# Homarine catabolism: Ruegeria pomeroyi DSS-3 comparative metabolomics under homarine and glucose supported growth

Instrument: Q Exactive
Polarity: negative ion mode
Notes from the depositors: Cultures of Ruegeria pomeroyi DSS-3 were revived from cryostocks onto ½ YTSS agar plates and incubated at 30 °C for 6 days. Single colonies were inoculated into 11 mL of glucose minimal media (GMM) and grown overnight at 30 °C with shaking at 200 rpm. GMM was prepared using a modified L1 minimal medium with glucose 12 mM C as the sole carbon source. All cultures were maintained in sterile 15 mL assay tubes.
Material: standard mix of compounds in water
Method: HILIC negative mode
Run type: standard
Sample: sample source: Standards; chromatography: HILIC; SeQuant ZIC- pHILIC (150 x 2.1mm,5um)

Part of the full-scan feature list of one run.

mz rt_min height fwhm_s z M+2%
98.9478 2.31 5.7e5 113 - -
116.9274 2.41 1.1e6 19 - -
61.9871 2.44 1.6e6 4 - -
106.0399 2.50 3.8e6 18 1 -
83.0238 2.50 1.1e6 15 - -
107.0351 2.50 8.4e5 8 - -
132.0557 2.50 6.3e5 8 - -
82.0398 2.50 4.0e5 8 - -
65.0132 2.50 3.8e5 13 - -
123.0110 2.55 1.3e7 21 1 5
61.9871 2.55 1.7e6 7 - -
79.9561 2.55 4.2e5 22 - -
116.9274 2.66 1.0e6 10 - -
61.9871 2.72 1.8e6 9 - -
80.9639 2.72 5.7e5 44 - -
116.9273 2.85 9.3e5 6 - -
61.9871 2.96 1.6e6 4 - -
116.9274 2.99 1.0e6 11 - -
61.9871 3.02 1.7e6 5 - -
125.0345 3.10 3.5e6 18 - -
116.9274 3.10 9.4e5 24 - -
140.9675 3.16 1.0e6 12 - -
61.9871 3.21 1.7e6 6 - -
83.0238 3.28 1.1e6 24 - -
61.9871 3.34 1.8e6 11 - -
149.0652 3.44 8.3e5 21 - -
116.9273 3.50 8.4e5 10 - -
148.0619 3.51 1.2e7 22 - -
61.9871 3.54 1.8e6 13 - -
83.0238 3.65 1.5e6 20 - -
82.0398 3.70 5.3e5 7 - -
92.0241 3.70 3.8e5 8 - -
80.9639 3.84 6.4e5 80 - -
108.0205 3.86 2.2e6 11 1 -
153.0183 3.87 2.8e7 12 1 1
109.0283 3.87 2.8e6 11 1 -
61.9960 3.89 5.2e5 474 - -
116.9273 3.90 8.7e5 41 - -
152.0106 3.90 6.5e5 13 - -
62.9961 3.92 3.7e6 642 - -
61.9871 3.94 1.9e6 18 - -
83.0238 3.95 1.2e6 21 - -
111.0188 4.00 3.7e6 15 1 -
108.9953 4.08 2.2e7 16 1 5
79.9561 4.10 1.2e6 15 - -
445.1101 4.10 8.5e5 11 1 13
240.9819 4.15 3.8e5 17 - -
61.9871 4.18 1.8e6 4 - -
61.9871 4.27 1.6e6 5 - -
106.0398 4.28 5.5e6 10 1 -
107.0351 4.28 1.2e6 9 - -
132.0557 4.28 8.6e5 8 - -
109.0395 4.28 7.5e5 12 - -
145.0510 4.28 4.5e5 10 - -
120.0556 4.28 3.6e5 10 - -
130.0499 4.34 3.1e6 53 - -
116.9273 4.38 7.4e5 4 - -
61.9871 4.44 1.6e6 5 - -
83.0238 4.55 1.2e6 20 - -
145.0510 4.55 4.5e5 4 - -
126.9039 4.58 3.0e7 11 - -
188.9047 4.58 8.4e5 10 - -
394.0015 4.59 4.9e5 14 1 -
498.8357 4.59 4.4e5 6 - -
226.8299 4.59 4.0e5 12 - -
91.0289 4.66 5.7e5 11 - -
65.0132 4.66 5.1e5 5 - -
82.0398 4.66 5.0e5 5 - -
92.0242 4.66 4.6e5 5 - -
145.0510 4.66 3.7e5 10 - -
61.9871 4.69 7.4e6 12 - -
166.0171 4.78 9.3e6 35 1 5
83.0238 4.82 9.8e5 6 - -
134.0461 4.87 8.0e6 30 - -
135.0495 4.91 4.5e5 31 - -
266.0894 4.93 5.1e5 30 1 -
145.0510 5.07 3.8e5 33 - -
61.9871 5.08 1.6e6 4 - -
98.9478 5.08 5.3e5 308 - -
116.9273 5.25 6.9e5 36 - -
132.0556 5.43 4.1e5 10 - -
61.9871 5.45 1.6e6 8 - -
172.9571 5.46 4.0e5 52 - -
106.0398 5.49 5.1e6 18 - -
65.0132 5.49 4.1e5 17 - -
61.9871 5.53 1.7e6 9 - -
61.9871 5.77 1.5e6 8 - -
107.0351 5.87 9.7e5 7 1 -
132.0556 5.87 6.2e5 11 - -
124.0504 5.87 4.1e5 5 - -
106.0398 5.88 5.0e6 10 1 1
83.0238 5.88 1.3e6 26 - -
109.0395 5.88 9.1e5 7 1 -
82.0398 5.88 5.2e5 7 - -
65.0132 5.88 5.1e5 5 - -
145.0510 5.88 4.7e5 7 - -
120.0555 5.88 3.8e5 10 - -
80.9639 5.94 5.6e5 150 - -
124.0505 6.16 7.5e5 21 - -
111.0188 6.21 3.6e6 33 - -
61.9871 6.21 1.6e6 4 - -
243.0620 6.24 2.7e6 31 - -
306.0578 6.24 9.8e5 34 1 -
61.9871 6.30 2.2e6 6 - -
116.0341 6.38 6.3e5 10 - -
61.9871 6.50 1.7e6 11 - -
65.0132 6.50 4.6e5 6 - -
83.0238 6.67 1.1e6 32 - -
135.0301 6.69 2.9e6 23 1 -
61.9871 6.69 1.7e6 6 - -
116.0341 6.70 2.5e6 24 1 -
74.0235 6.73 4.9e5 26 - -
328.0452 6.75 5.7e6 32 1 -
106.0398 6.87 3.5e6 7 1 -
107.0351 6.87 8.0e5 7 - -
92.0241 6.87 3.7e5 29 - -
65.0132 6.88 4.2e5 7 - -
82.0398 6.88 4.0e5 8 - -
124.9902 6.98 1.1e7 22 1 5
418.1024 6.98 9.0e5 17 1 -
130.0862 7.13 1.8e6 19 1 -
122.0236 7.14 4.0e5 48 1 -
61.9871 7.16 1.6e6 9 - -
80.9639 7.17 4.8e5 79 - -
107.0351 7.19 1.4e6 5 1 -
83.0238 7.19 1.3e6 6 - -
133.0509 7.19 4.4e5 5 - -
121.0508 7.19 4.2e5 7 - -
148.0506 7.19 3.9e5 7 - -
61.9871 7.21 1.6e6 5 - -
83.0238 7.34 7.8e5 6 - -
292.1038 7.36 2.2e6 61 - -
68.0130 7.39 3.8e5 10 - -
106.0398 7.40 4.7e6 12 1 2
61.9871 7.40 1.6e6 10 - -
107.0351 7.40 1.1e6 11 1 -
132.0556 7.40 7.7e5 11 1 -
145.0510 7.40 5.1e5 19 - -
120.0555 7.40 3.7e5 11 - -
110.0348 7.45 6.4e5 17 1 6
89.0231 7.46 5.4e5 51 - -
61.9871 7.54 1.6e6 10 - -
61.9871 7.68 1.5e6 5 - -
266.0894 7.92 5.0e6 19 1 -
61.9871 7.92 1.7e6 9 - -
80.9156 7.94 4.2e5 9 - -
121.0494 8.00 1.3e6 14 1 -
172.9571 8.08 1.0e6 49 - -
106.0398 8.13 4.6e6 15 1 1
107.0351 8.13 1.3e6 15 1 -
83.0238 8.13 1.1e6 29 - -
109.0395 8.13 9.8e5 17 1 -
132.0556 8.13 8.3e5 16 - -
91.0289 8.13 6.1e5 15 1 -
145.0509 8.13 5.1e5 12 - -
65.0132 8.13 4.2e5 7 - -
120.0555 8.13 3.8e5 13 - -
82.0398 8.13 3.7e5 12 - -
61.9954 8.16 3.3e6 6 - -
61.9871 8.27 1.6e6 11 - -
138.0220 8.34 5.2e6 17 1 5
155.0010 8.36 1.5e7 18 1 1
80.9639 8.41 5.4e5 49 - -
156.9968 8.42 6.9e5 17 - -
61.9871 8.45 1.6e6 6 - -
376.0918 8.48 7.2e5 16 1 -
106.0398 8.54 4.2e6 15 1 1
107.0351 8.54 1.2e6 14 1 -
145.0510 8.54 6.4e5 10 - -
82.0286 8.54 4.4e5 5 - -
120.0556 8.54 3.8e5 5 - -
242.0780 8.56 3.7e6 15 1 -
283.0783 8.59 6.7e5 23 1 -
61.9871 8.61 1.5e6 4 - -
294.1178 8.62 6.9e5 23 1 -
145.0510 8.65 3.8e5 6 - -
293.1143 8.67 4.0e6 25 - -
182.0121 8.68 7.7e5 14 1 -
61.9871 8.70 1.5e6 7 - -
150.0412 8.74 1.9e6 15 1 -
120.0555 8.76 3.8e5 8 - -
256.0592 8.87 1.8e6 17 1 32
61.9871 8.94 1.3e6 12 - -
80.9639 8.96 4.5e5 26 - -
61.9871 9.06 1.5e6 11 - -
91.0289 9.15 5.7e5 20 - -
375.1078 9.15 4.8e5 19 1 -
154.0170 9.18 8.8e6 17 - -
61.9871 9.18 1.5e6 9 - -
391.5713 9.20 7.9e5 29 - -
455.0974 9.28 1.4e6 31 - -
227.0446 9.29 6.9e5 30 2 -
784.1497 9.31 1.1e6 27 1 11
80.9639 9.32 5.0e5 31 - -
282.0844 9.42 3.8e6 17 1 2
83.0238 9.42 9.2e5 16 - -
109.0395 9.42 7.4e5 8 - -
81.0446 9.42 7.4e5 30 - -
135.0288 9.56 1.1e7 17 - -
356.1199 9.56 7.5e5 19 1 -
